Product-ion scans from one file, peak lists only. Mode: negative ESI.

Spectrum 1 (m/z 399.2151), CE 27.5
m/z 317.2119 | height 999
m/z 318.2152 | height 133
m/z 399.2126 | height 354

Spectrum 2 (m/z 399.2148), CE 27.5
m/z 317.2119 | height 999
m/z 318.2153 | height 138
m/z 399.2145 | height 300

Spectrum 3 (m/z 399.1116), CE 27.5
m/z 69.0345 | height 44
m/z 120.9965 | height 623
m/z 151.0764 | height 100
m/z 171.1180 | height 52
m/z 173.0968 | height 38
m/z 189.1284 | height 318
m/z 215.1075 | height 41
m/z 233.1175 | height 94
m/z 277.1079 | height 999
m/z 278.1111 | height 79
m/z 399.1118 | height 211

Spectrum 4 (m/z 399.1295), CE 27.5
m/z 59.0138 | height 298
m/z 120.9965 | height 455
m/z 151.0767 | height 69
m/z 162.0322 | height 870
m/z 171.1175 | height 64
m/z 177.0556 | height 999
m/z 178.0593 | height 65
m/z 180.0428 | height 91
m/z 189.1286 | height 249
m/z 191.0562 | height 59
m/z 195.0662 | height 141
m/z 233.1184 | height 85
m/z 277.1081 | height 764
m/z 278.1112 | height 75

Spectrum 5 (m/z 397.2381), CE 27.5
m/z 59.0136 | height 6
m/z 79.9574 | height 20
m/z 96.9601 | height 122
m/z 99.0451 | height 61
m/z 118.9707 | height 6
m/z 122.9757 | height 6
m/z 190.0352 | height 6
m/z 297.1855 | height 57
m/z 325.8770 | height 6
m/z 397.2372 | height 999

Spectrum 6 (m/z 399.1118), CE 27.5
m/z 59.0138 | height 55
m/z 69.0344 | height 37
m/z 120.9965 | height 637
m/z 151.0765 | height 81
m/z 171.1179 | height 66
m/z 173.0975 | height 42
m/z 180.0431 | height 82
m/z 189.1284 | height 312
m/z 195.0665 | height 81
m/z 215.1067 | height 36
m/z 233.1182 | height 114
m/z 277.1079 | height 999
m/z 278.1113 | height 99
m/z 399.1118 | height 228

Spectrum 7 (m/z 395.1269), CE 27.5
m/z 58.9959 | height 148
m/z 59.0138 | height 809
m/z 102.9859 | height 999
m/z 120.9967 | height 113
m/z 161.0249 | height 93
m/z 179.9881 | height 215
m/z 194.0038 | height 333
m/z 195.0121 | height 323
m/z 209.0281 | height 554
m/z 210.0348 | height 217
m/z 219.1391 | height 111
m/z 265.1267 | height 123
m/z 307.1008 | height 355
m/z 307.1905 | height 111

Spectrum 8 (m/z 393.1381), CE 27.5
m/z 58.9960 | height 144
m/z 59.0138 | height 58
m/z 102.9860 | height 999
m/z 120.9966 | height 121
m/z 163.0072 | height 53
m/z 217.1233 | height 97
m/z 263.1111 | height 95
m/z 265.1261 | height 73

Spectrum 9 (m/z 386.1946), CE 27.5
m/z 61.9883 | height 999
m/z 301.2171 | height 50
m/z 386.1948 | height 420

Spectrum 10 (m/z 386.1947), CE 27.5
m/z 61.9883 | height 999
m/z 301.2174 | height 36
m/z 386.1947 | height 336

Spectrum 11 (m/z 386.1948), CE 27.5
m/z 61.9883 | height 999
m/z 301.2171 | height 42
m/z 386.1947 | height 336

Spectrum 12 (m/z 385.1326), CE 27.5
m/z 59.0138 | height 33
m/z 154.0096 | height 99
m/z 209.0640 | height 102
m/z 281.1393 | height 91
m/z 297.1165 | height 999
m/z 298.1198 | height 111
m/z 385.1325 | height 44

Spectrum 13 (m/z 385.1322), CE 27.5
m/z 59.0138 | height 49
m/z 120.9965 | height 259
m/z 149.0455 | height 44
m/z 154.0096 | height 50
m/z 161.1333 | height 42
m/z 181.0330 | height 62
m/z 182.0408 | height 128
m/z 191.0560 | height 80
m/z 223.0795 | height 50
m/z 253.1442 | height 90
m/z 267.1063 | height 41
m/z 297.1164 | height 999
m/z 298.1194 | height 111
m/z 385.1333 | height 59

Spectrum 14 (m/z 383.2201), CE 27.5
m/z 301.2171 | height 999
m/z 302.2204 | height 131
m/z 383.2203 | height 404

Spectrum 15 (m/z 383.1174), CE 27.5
m/z 59.0138 | height 104
m/z 120.9966 | height 345
m/z 162.0322 | height 31
m/z 163.0402 | height 45
m/z 164.0479 | height 999
m/z 165.0513 | height 65
m/z 177.0556 | height 62
m/z 179.0713 | height 873
m/z 180.0745 | height 71
m/z 221.0816 | height 54
m/z 323.1135 | height 92
m/z 341.1239 | height 56

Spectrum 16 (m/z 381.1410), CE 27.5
m/z 74.9907 | height 270
m/z 91.0221 | height 393
m/z 93.0013 | height 113
m/z 159.0846 | height 999
m/z 160.0871 | height 43
m/z 161.0639 | height 99
m/z 299.2016 | height 32

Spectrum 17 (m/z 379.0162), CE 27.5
m/z 120.9966 | height 999
m/z 164.0480 | height 440
m/z 179.0714 | height 403
m/z 180.9965 | height 609
m/z 196.0199 | height 655
m/z 197.0239 | height 40
m/z 211.0435 | height 595
m/z 212.0476 | height 48
m/z 299.0593 | height 275
m/z 379.0159 | height 581

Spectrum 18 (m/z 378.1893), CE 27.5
m/z 61.9883 | height 999
m/z 99.0452 | height 115
m/z 378.1889 | height 31

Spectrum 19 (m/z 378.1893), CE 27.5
m/z 61.9883 | height 999
m/z 99.0452 | height 115
m/z 378.1889 | height 31

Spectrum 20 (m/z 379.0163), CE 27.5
m/z 120.9966 | height 999
m/z 164.0480 | height 392
m/z 179.0714 | height 397
m/z 180.9966 | height 497
m/z 196.0199 | height 576
m/z 197.0229 | height 34
m/z 211.0434 | height 602
m/z 212.0462 | height 42
m/z 299.0594 | height 266
m/z 300.0625 | height 33
m/z 379.0163 | height 544

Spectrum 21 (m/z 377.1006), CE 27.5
m/z 59.0138 | height 148
m/z 71.0137 | height 34
m/z 80.9650 | height 76
m/z 89.0243 | height 33
m/z 101.0244 | height 34
m/z 135.0452 | height 999
m/z 136.0484 | height 61
m/z 179.0350 | height 74
m/z 215.0915 | height 33
m/z 297.0986 | height 57
m/z 341.0862 | height 175
m/z 377.0977 | height 80

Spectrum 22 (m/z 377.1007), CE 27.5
m/z 59.0138 | height 110
m/z 71.0137 | height 37
m/z 80.9650 | height 37
m/z 135.0453 | height 999
m/z 136.0487 | height 40
m/z 179.0352 | height 113
m/z 215.0915 | height 31
m/z 245.1392 | height 40
m/z 297.0971 | height 42
m/z 341.0865 | height 160

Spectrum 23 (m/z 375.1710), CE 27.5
m/z 59.0139 | height 70
m/z 243.1232 | height 33
m/z 278.1132 | height 40
m/z 293.2134 | height 49
m/z 317.2119 | height 839
m/z 318.2152 | height 121
m/z 375.1710 | height 999

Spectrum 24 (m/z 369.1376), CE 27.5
m/z 120.9965 | height 92
m/z 154.0095 | height 61
m/z 181.0327 | height 48
m/z 281.1216 | height 999
m/z 282.1250 | height 111

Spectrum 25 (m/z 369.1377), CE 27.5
m/z 120.9966 | height 189
m/z 181.0330 | height 50
m/z 182.0407 | height 122
m/z 214.0306 | height 39
m/z 281.1215 | height 999
m/z 282.1249 | height 96

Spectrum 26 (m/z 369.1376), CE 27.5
m/z 120.9965 | height 92
m/z 154.0095 | height 61
m/z 181.0327 | height 48
m/z 281.1216 | height 999
m/z 282.1250 | height 111

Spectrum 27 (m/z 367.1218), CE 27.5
m/z 59.0138 | height 64
m/z 154.0092 | height 35
m/z 179.0171 | height 35
m/z 180.0249 | height 31
m/z 181.0327 | height 61
m/z 194.0405 | height 50
m/z 221.0641 | height 69
m/z 235.1337 | height 34
m/z 263.1288 | height 100
m/z 279.1058 | height 999
m/z 280.1094 | height 98
m/z 307.1913 | height 32
m/z 325.2021 | height 108

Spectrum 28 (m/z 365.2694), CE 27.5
m/z 85.0659 | height 32
m/z 199.1339 | height 27
m/z 229.0171 | height 7
m/z 251.2007 | height 7
m/z 261.1869 | height 11
m/z 279.1961 | height 178
m/z 280.2001 | height 17
m/z 347.2584 | height 64
m/z 348.2624 | height 10
m/z 363.2531 | height 10
m/z 365.2694 | height 999

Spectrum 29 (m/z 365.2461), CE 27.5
m/z 52.8061 | height 240
m/z 58.5371 | height 265
m/z 59.0137 | height 266
m/z 69.5607 | height 398
m/z 69.5648 | height 999
m/z 87.2725 | height 186
m/z 138.2195 | height 237
m/z 227.3751 | height 224

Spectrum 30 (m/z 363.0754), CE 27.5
m/z 59.0138 | height 77
m/z 71.0137 | height 48
m/z 80.9651 | height 58
m/z 96.9601 | height 71
m/z 151.0399 | height 80
m/z 161.0244 | height 319
m/z 176.0477 | height 181
m/z 179.0349 | height 570
m/z 191.0714 | height 81
m/z 194.0583 | height 519
m/z 209.0818 | height 999
m/z 210.0851 | height 79
m/z 257.1290 | height 70
m/z 363.0746 | height 92

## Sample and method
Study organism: Helianthus annuus
MS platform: Q Exactive
Data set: Reference metabolome of Helianthus annuus, several tissues, redundant spectra removed
